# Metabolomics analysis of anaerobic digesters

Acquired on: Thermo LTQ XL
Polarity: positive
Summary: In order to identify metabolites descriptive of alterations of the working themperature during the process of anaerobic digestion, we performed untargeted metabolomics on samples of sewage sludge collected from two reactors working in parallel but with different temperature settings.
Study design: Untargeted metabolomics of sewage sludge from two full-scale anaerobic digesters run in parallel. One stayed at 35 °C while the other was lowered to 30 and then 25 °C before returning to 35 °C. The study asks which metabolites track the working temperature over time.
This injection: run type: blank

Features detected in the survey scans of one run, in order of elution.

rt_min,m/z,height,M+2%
0.86,123.091,2.2e5,-
0.86,118.086,6.2e4,-
0.86,176.139,5.0e4,-
0.86,140.001,4.9e4,-
0.86,181.028,3.2e4,-
0.86,290.268,2.8e4,-
0.86,200.023,2.3e4,-
0.86,153.090,1.7e4,-
0.86,435.250,8.5e3,-
0.86,346.331,8.4e3,-
0.86,213.113,6.9e3,-
0.86,82.970,5.7e3,-
0.87,124.086,3.3e4,-
0.87,328.321,2.0e4,-
0.87,192.141,1.1e4,-
0.89,242.284,1.9e5,-
0.89,358.368,4.3e4,-
0.89,274.274,3.5e4,-
0.90,330.336,3.6e4,-
0.90,356.352,2.9e4,-
0.90,302.305,2.2e4,-
0.90,81.044,1.2e4,-
0.90,222.185,5.6e3,-
0.90,411.321,4.5e3,-
0.92,101.071,1.6e5,-
0.92,82.052,6.2e3,-
0.93,164.114,1.6e4,-
0.93,59.059,1.4e4,-
0.93,372.347,6.6e3,-
0.95,95.024,7.3e3,-
0.95,357.355,6.0e3,-
0.95,202.969,5.6e3,-
0.95,303.308,5.4e3,-
0.96,74.096,6.0e4,-
0.96,120.966,3.4e4,-
0.96,136.940,2.9e4,-
0.96,384.025,7.9e3,-
0.96,186.995,5.6e3,-
0.98,112.895,9.6e4,-
0.98,139.914,3.5e4,-
0.98,96.921,3.4e4,-
0.98,123.940,1.9e4,-
0.98,382.028,1.8e4,-
0.98,399.999,1.4e4,-
0.98,98.919,1.2e4,-
0.98,213.847,8.1e3,-
0.98,316.320,7.2e3,-
0.98,197.873,6.5e3,-
0.99,398.002,2.6e4,-
0.99,325.072,2.5e4,-
0.99,114.892,1.9e4,-
0.99,123.941,1.3e4,-
0.99,553.207,8.3e3,-
0.99,131.081,7.8e3,-
0.99,81.520,7.1e3,-
0.99,153.063,7.1e3,-
0.99,186.828,5.1e3,-
0.99,408.368,5.0e3,-
0.99,141.912,4.7e3,-
1.01,308.095,7.2e4,-
1.01,104.992,5.8e4,-
1.01,609.175,1.3e4,-
1.01,80.993,1.2e4,-
1.01,471.934,6.0e3,-
1.01,194.636,4.8e3,-
1.01,496.420,4.4e3,-
1.03,111.066,3.3e4,-
1.03,269.100,5.0e3,-
1.04,88.075,2.7e5,-
1.04,289.112,8.8e3,-
1.06,325.073,2.5e4,-
1.06,326.067,1.9e4,-
1.06,571.219,1.4e4,-
1.06,114.893,1.0e4,-
1.06,64.015,9.1e3,-
1.07,286.127,6.9e3,-
1.07,122.096,5.9e3,-
1.07,80.947,5.3e3,-
1.07,136.061,5.1e3,-
1.09,268.103,1.7e4,-
1.10,83.060,2.7e4,-
1.10,146.093,5.2e3,-
1.12,81.987,5.8e4,-
1.12,189.052,3.4e4,-
1.12,118.086,2.9e4,-
1.12,152.959,1.9e4,-
1.12,173.078,1.8e4,-
1.12,168.933,1.1e4,-
1.12,124.087,7.8e3,-
1.16,88.075,2.8e5,-
1.16,100.112,7.7e3,-
1.16,172.152,7.0e3,-
1.16,239.106,4.8e3,-
1.18,286.106,1.6e4,-
1.18,326.065,1.6e4,-
1.19,408.368,5.1e3,-
1.19,377.326,4.6e3,-
1.21,151.096,9.1e4,-
1.21,286.122,1.4e4,-
1.22,80.993,1.2e4,-
1.22,286.098,6.0e3,-
1.22,206.024,5.8e3,-
1.22,468.389,4.9e3,-
1.22,269.097,4.5e3,-
1.26,60.044,2.7e5,-
1.26,118.086,1.9e4,-
1.27,88.075,2.8e5,-
1.27,151.096,9.3e4,-
1.27,168.122,4.1e4,-
1.27,83.060,2.8e4,-
1.27,212.149,2.6e4,-
1.27,252.019,4.8e3,-
1.29,60.044,3.2e5,-
1.29,111.066,4.5e4,-
1.29,289.113,7.9e3,-
1.29,269.101,4.7e3,-
1.32,158.154,4.7e3,-
1.32,95.024,4.7e3,-
1.35,88.075,2.9e5,-
1.35,233.078,2.5e4,-
1.35,104.992,1.7e4,-
1.35,196.126,1.1e4,-
1.37,217.104,2.5e4,-
1.37,122.096,5.4e3,-
1.37,547.403,5.4e3,-
1.38,553.208,9.9e3,-
1.40,268.097,2.6e4,-
1.40,89.059,5.2e3,-
1.41,286.108,1.4e4,-
1.41,112.050,6.3e3,-
1.43,195.122,1.4e5,-
1.44,60.044,3.5e5,-
1.44,326.068,1.1e4,-
1.44,288.120,5.9e3,-
1.44,172.133,5.7e3,-
1.44,286.101,5.2e3,-
1.46,286.129,6.8e3,-
1.46,59.061,6.8e3,-
1.46,136.061,5.1e3,-
1.47,325.073,2.1e4,-
1.47,286.123,1.0e4,-
1.47,89.079,6.9e3,-
1.47,82.052,6.9e3,-
1.47,711.071,4.7e3,-
1.49,60.044,3.3e5,-
1.51,114.091,1.2e4,-
1.51,95.060,6.2e3,-
1.54,114.091,1.6e4,-
1.54,120.966,1.3e4,-
1.55,105.042,1.3e4,-
1.55,547.402,7.7e3,-
1.55,424.362,6.8e3,-
1.57,104.992,2.5e4,-
1.57,244.190,6.1e3,-
1.57,512.415,5.9e3,-
1.57,80.948,5.4e3,-
1.58,193.143,7.2e3,-
1.58,129.077,6.2e3,-
1.60,65.019,5.3e3,-
1.61,95.024,6.0e3,-
1.61,275.277,4.5e3,-
1.63,60.044,3.1e5,-
1.63,164.110,2.8e5,-
1.63,288.117,1.2e4,-
1.63,634.451,4.8e3,-
1.65,88.075,2.9e5,-
1.65,286.127,5.6e3,-
1.68,325.073,2.0e4,-
1.68,268.097,1.4e4,-
1.69,104.992,9.2e3,-
1.69,289.113,7.6e3,-
1.71,326.066,1.4e4,-
1.71,124.087,9.5e3,-
1.71,136.061,4.6e3,-
1.71,206.024,4.5e3,-
1.74,590.425,1.2e4,-
1.75,256.175,1.4e4,-
1.75,377.326,8.1e3,-
1.75,252.019,5.8e3,-
1.75,286.125,5.7e3,-
1.77,286.107,1.6e4,-
1.77,286.122,1.4e4,-
1.77,89.079,6.1e3,-
1.77,570.456,4.5e3,-
1.78,82.052,7.9e3,-
1.80,122.096,5.8e3,-
1.80,354.284,5.0e3,-
1.80,286.098,4.6e3,-
1.80,251.185,4.4e3,-
1.82,468.389,6.7e3,-
1.82,67.029,6.4e3,-
1.83,503.376,9.2e3,-
1.83,277.105,8.1e3,-
1.83,60.045,7.2e3,-
1.83,261.130,6.1e3,-
1.85,165.113,1.2e4,-
1.86,152.959,1.3e4,-
1.88,88.075,2.8e5,-
1.88,118.086,1.1e4,-
1.88,95.024,6.3e3,-
